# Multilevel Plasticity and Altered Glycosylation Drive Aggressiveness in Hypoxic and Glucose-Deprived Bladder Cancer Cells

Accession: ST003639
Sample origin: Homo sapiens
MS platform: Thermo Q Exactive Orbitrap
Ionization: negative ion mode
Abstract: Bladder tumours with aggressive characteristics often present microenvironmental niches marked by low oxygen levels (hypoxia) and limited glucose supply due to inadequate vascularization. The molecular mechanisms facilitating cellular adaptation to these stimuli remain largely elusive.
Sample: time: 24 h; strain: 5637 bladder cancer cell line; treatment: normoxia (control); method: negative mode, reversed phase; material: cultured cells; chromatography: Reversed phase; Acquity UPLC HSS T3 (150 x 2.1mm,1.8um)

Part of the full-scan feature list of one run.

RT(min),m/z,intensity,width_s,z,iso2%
13.74,135.0442,5.5e4,21,-,-
13.74,152.0095,5.0e4,133,-,-
13.74,183.0421,4.3e4,60,-,-
13.74,221.0125,4.0e4,11,-,-
13.76,229.9978,4.8e4,33,-,-
13.76,169.9283,4.5e4,25,-,-
13.78,148.9059,5.6e5,42,-,-
13.78,185.0326,7.4e4,224,-,-
13.80,153.8680,4.5e4,31,-,-
13.80,183.0043,4.4e4,8,-,-
13.83,144.9854,6.5e4,103,-,-
13.85,169.8769,4.8e5,244,-,-
13.85,511.3056,1.3e5,24,-,-
13.85,224.0601,1.0e5,136,-,-
13.85,460.7653,7.2e4,120,-,-
13.85,600.3257,6.1e4,79,-,-
13.85,145.0863,6.0e4,137,-,-
13.85,116.9233,5.8e4,135,-,-
13.85,200.9546,4.5e4,28,-,-
13.85,101.9822,4.4e4,9,-,-
13.87,802.5637,1.5e5,215,-,-
13.87,282.0627,1.4e5,94,-,-
13.87,156.9912,8.0e4,21,-,-
13.87,748.5711,5.8e4,92,-,-
13.87,766.5431,5.3e4,58,-,-
13.87,836.5842,4.9e4,32,-,-
13.87,148.0255,4.1e4,20,-,-
13.87,178.9935,4.0e4,9,-,-
13.89,733.5263,1.2e5,7,-,-
13.89,112.0143,7.2e4,148,-,-
13.89,173.8286,6.2e4,170,-,-
13.89,764.5266,5.5e4,13,-,-
13.89,820.5240,5.3e4,57,-,-
13.89,717.5315,5.3e4,15,-,-
13.89,750.5442,4.3e4,8,-,-
13.92,165.0405,1.5e5,85,-,-
13.92,297.2442,6.8e4,33,-,-
13.92,325.3121,5.5e4,23,-,-
13.92,206.9887,5.3e4,61,-,-
13.92,112.9890,4.7e4,39,-,-
